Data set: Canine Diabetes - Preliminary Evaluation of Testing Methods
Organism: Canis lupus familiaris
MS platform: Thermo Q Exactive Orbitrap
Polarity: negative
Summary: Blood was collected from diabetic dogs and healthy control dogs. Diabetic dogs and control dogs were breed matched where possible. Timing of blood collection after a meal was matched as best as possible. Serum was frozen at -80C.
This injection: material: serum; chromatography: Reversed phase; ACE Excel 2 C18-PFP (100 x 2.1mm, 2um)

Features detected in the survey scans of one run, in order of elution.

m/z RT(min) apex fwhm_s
286.0003 8.76 1.8e5 4
398.9676 8.76 1.5e5 3
346.9526 8.76 1.2e5 3
336.9974 8.76 3.4e5 4
330.1012 8.76 8.9e4 2
79.9565 8.76 4.1e5 3
164.8361 8.76 4.1e5 3
514.2840 8.76 1.8e5 2
228.9937 8.76 9.5e4 19
274.0695 8.77 2.2e5 2
530.2790 8.77 3.6e5 2
185.0720 8.77 9.4e4 3
93.0075 8.78 1.0e5 47
158.8466 8.78 8.6e4 4
347.0317 8.78 2.9e5 3
172.8677 8.78 1.2e5 5
159.1025 8.80 1.0e5 2
88.9877 8.80 4.9e5 16
151.0396 8.80 8.8e4 3
251.0593 8.81 3.2e5 5
291.0906 8.81 1.5e5 3
217.0178 8.85 1.1e5 3
200.1291 8.86 1.9e5 2
207.0120 8.86 1.2e5 4
267.0540 8.87 2.2e5 2
289.0360 8.87 1.9e5 2
361.0354 8.87 1.9e5 2
277.0829 8.87 1.2e5 2
463.1624 8.87 1.2e5 2
201.1133 8.87 9.6e4 3
322.1327 8.87 9.4e4 3
367.0521 8.87 8.7e4 2
159.1026 8.88 1.4e5 2
135.0453 8.88 8.7e4 2
261.1341 8.88 3.5e5 2
269.9420 8.88 8.3e4 2
280.9930 8.88 1.6e5 2
275.1035 8.89 1.3e5 2
236.0927 8.89 2.1e5 2
162.0197 8.90 1.4e5 2
92.0250 8.90 1.3e5 14
351.1561 8.91 6.9e5 2
337.0388 8.92 2.6e5 3
361.2232 8.92 2.2e5 3
332.1173 8.92 1.6e5 4
165.0557 8.94 2.7e5 2
197.9632 8.94 9.4e4 16
242.9433 8.95 5.8e5 103
313.0729 8.95 8.5e4 4
304.9138 8.95 1.4e5 33
194.0458 8.95 9.1e4 2
249.0800 8.97 1.3e5 4
301.0982 8.97 1.4e5 2
129.9758 8.97 1.4e5 15
92.0250 8.97 1.3e5 3
119.9470 8.98 1.2e5 15
185.0818 8.99 1.4e5 3
231.1237 8.99 8.6e4 2
170.9443 9.00 9.2e4 16
146.9661 9.00 8.3e4 15
362.2265 9.01 1.3e5 5
173.0822 9.04 1.4e5 3
361.2231 9.05 6.8e5 5
312.0464 9.05 4.1e5 3
353.1507 9.05 3.9e5 2
212.0483 9.05 2.9e5 2
261.0491 9.05 2.6e5 3
374.0167 9.05 2.0e5 3
301.9441 9.05 1.3e5 2
437.1027 9.05 1.1e5 2
322.0015 9.05 1.1e5 3
296.0007 9.06 1.2e5 3
443.1199 9.06 1.1e5 2
157.0872 9.06 8.4e4 3
228.9578 9.07 1.1e5 2
224.0927 9.07 9.0e4 2
199.0974 9.07 1.3e5 3
230.9553 9.08 8.8e4 3
453.1766 9.08 1.8e5 2
145.0870 9.09 1.9e5 4
246.9372 9.11 1.3e5 4
166.0510 9.12 5.1e5 2
92.0250 9.12 1.4e5 9
122.0612 9.12 8.3e4 2
234.0963 9.14 1.6e5 2
249.0800 9.14 5.5e5 4
299.0648 9.14 1.3e5 2
180.0665 9.16 1.3e5 2
447.0936 9.16 8.4e4 2
401.1429 9.16 9.3e4 2
219.1138 9.17 4.5e5 2
181.0541 9.17 2.1e5 4
334.1328 9.17 9.0e4 5
541.2649 9.17 8.9e4 2
212.0023 9.17 6.2e5 5
241.1081 9.18 1.6e5 2
362.0881 9.18 1.4e5 2
331.0856 9.18 1.4e5 4
319.1296 9.18 1.2e5 2
313.0808 9.19 3.8e5 2
79.9562 9.19 1.3e5 2
658.3264 9.20 1.4e5 2
200.1291 9.20 2.5e5 2
376.0082 9.20 2.4e5 4
126.8810 9.20 8.9e4 6
369.9912 9.20 3.7e5 4
164.8361 9.20 2.8e5 4
297.9920 9.21 4.8e5 4
503.0565 9.21 4.5e5 3
291.0906 9.21 4.1e5 4
481.0744 9.21 2.5e5 3
243.1236 9.21 2.1e5 2
325.0111 9.21 1.6e5 4
262.0148 9.21 1.5e5 3
418.1381 9.21 1.3e5 2
437.9789 9.21 8.7e4 4
165.0192 9.21 8.5e4 32
96.9595 9.21 3.8e5 4
79.9565 9.21 1.8e5 3
271.0500 9.22 1.7e5 2
277.0671 9.22 8.4e4 2
467.0895 9.23 1.5e5 2
373.1013 9.23 3.0e5 2
334.0245 9.23 2.1e5 2
262.0258 9.23 1.6e5 2
347.1245 9.23 1.4e5 2
198.0560 9.24 6.3e5 2
512.2684 9.24 2.2e5 2
340.0412 9.24 9.3e4 3
218.9790 9.24 7.1e5 4
514.2844 9.25 3.6e5 3
233.0931 9.25 1.2e5 2
159.1026 9.25 1.1e5 6
145.0870 9.28 6.8e5 3
310.9309 9.30 1.2e5 46
232.9946 9.30 4.3e5 4
215.0019 9.30 2.2e5 6
88.9877 9.31 1.7e5 5
357.1012 9.32 4.2e5 3
177.0590 9.32 1.6e5 3
259.1185 9.32 1.0e5 3
206.9523 9.33 2.3e5 4
199.0975 9.33 1.7e5 7
291.0905 9.34 8.5e4 4
286.0729 9.35 5.1e5 2
336.1485 9.35 3.4e5 2
197.0818 9.35 1.3e5 2
248.9893 9.35 1.3e5 4
348.0433 9.35 1.1e5 2
279.0328 9.35 8.6e4 4
89.0425 9.35 1.8e5 2
276.0441 9.35 9.8e4 2
243.1236 9.36 1.1e5 3
389.0911 9.39 4.0e5 3
250.1117 9.39 1.6e5 3
217.0176 9.39 1.0e5 9
179.0713 9.40 1.9e5 2
514.2842 9.41 3.8e5 3
88.9877 9.41 1.8e5 4
295.1549 9.41 8.7e4 2
89.0241 9.41 2.3e5 132
510.2530 9.43 9.2e4 3
197.0818 9.43 1.3e5 2
173.0819 9.43 8.7e4 3
214.1448 9.45 4.1e5 2
343.0855 9.45 9.1e4 4
333.0073 9.46 4.0e5 4
182.9885 9.47 5.7e5 3
343.2123 9.47 2.5e5 5
228.9939 9.47 1.6e5 3
180.8996 9.48 1.1e5 103
227.0924 9.49 2.4e5 3
230.0855 9.51 1.8e5 2
411.2387 9.51 1.2e5 2
385.1615 9.51 5.4e5 2
417.1586 9.52 1.8e5 4
676.3370 9.53 3.3e5 2
201.0226 9.53 2.7e5 5
121.0296 9.55 2.2e5 5
245.1393 9.55 1.1e5 2
104.9537 9.56 2.0e5 56
329.0700 9.56 1.2e5 4
221.0794 9.57 1.7e5 2
243.1236 9.57 1.5e5 2
225.0768 9.58 4.9e5 2
157.0870 9.58 9.2e4 3
512.2684 9.58 8.6e4 4
198.1135 9.59 9.0e4 2
384.1486 9.59 1.3e5 3
267.1350 9.60 1.4e5 2
357.1013 9.60 1.1e5 4
230.0821 9.61 2.1e5 2
403.1620 9.61 1.5e5 2
343.2124 9.63 1.1e5 3
88.9877 9.64 3.9e5 1
168.0666 9.64 9.5e4 2
319.1219 9.64 8.7e4 6
453.1766 9.65 2.0e5 2
179.0712 9.65 1.2e5 3
199.0070 9.66 6.3e5 5
